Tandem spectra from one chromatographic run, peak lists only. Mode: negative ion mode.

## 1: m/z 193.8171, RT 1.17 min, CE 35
158.8462 (100),
193.8150 (24)

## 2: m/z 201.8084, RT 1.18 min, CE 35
164.8357 (100),
166.8327 (32)

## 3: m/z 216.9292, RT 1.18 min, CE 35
78.9587 (86),
96.9691 (100),
116.9280 (6),
125.8728 (4),
198.9173 (5),
199.8504 (6)

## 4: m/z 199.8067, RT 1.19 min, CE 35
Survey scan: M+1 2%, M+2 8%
162.8385 (100),
164.8354 (91),
199.8042 (47)

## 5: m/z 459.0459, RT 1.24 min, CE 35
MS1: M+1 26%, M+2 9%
116.9280 (100)

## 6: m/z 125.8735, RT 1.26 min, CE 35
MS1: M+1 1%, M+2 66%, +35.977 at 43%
55.0186 (5),
64.0190 (4),
78.9587 (14),
125.8727 (100)

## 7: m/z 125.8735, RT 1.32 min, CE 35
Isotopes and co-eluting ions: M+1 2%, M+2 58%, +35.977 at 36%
71.9919 (6),
75.0201 (5),
78.9587 (22),
80.9778 (6),
92.0258 (6),
104.8503 (5),
124.1623 (5),
125.8728 (100)

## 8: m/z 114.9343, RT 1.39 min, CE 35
78.9587 (5),
97.9309 (100),
114.9335 (80)

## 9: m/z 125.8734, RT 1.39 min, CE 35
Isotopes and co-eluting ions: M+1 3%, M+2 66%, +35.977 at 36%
67.0962 (7),
70.0477 (5),
81.9527 (5),
88.0549 (4),
107.8809 (5),
123.1421 (5),
125.8728 (100)

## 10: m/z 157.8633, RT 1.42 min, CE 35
122.8938 (26),
125.8728 (100),
157.8625 (37)

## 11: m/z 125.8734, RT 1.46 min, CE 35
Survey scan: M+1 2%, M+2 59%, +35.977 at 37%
66.0782 (6),
98.0244 (6),
102.0504 (6),
125.8728 (100)

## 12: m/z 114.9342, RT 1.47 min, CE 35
97.9309 (100),
114.9335 (86)

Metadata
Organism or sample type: Homo sapiens
Instrument: Thermo Orbitrap Fusion Lumos Tribrid
Study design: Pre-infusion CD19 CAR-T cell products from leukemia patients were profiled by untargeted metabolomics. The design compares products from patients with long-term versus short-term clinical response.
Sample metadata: material: pre-infusion CD19 CAR-T cells; method: reversed-phase negative mode; clinical group: leukemia; outcome: Short term responders; sample source: CAR-T cells
Dataset: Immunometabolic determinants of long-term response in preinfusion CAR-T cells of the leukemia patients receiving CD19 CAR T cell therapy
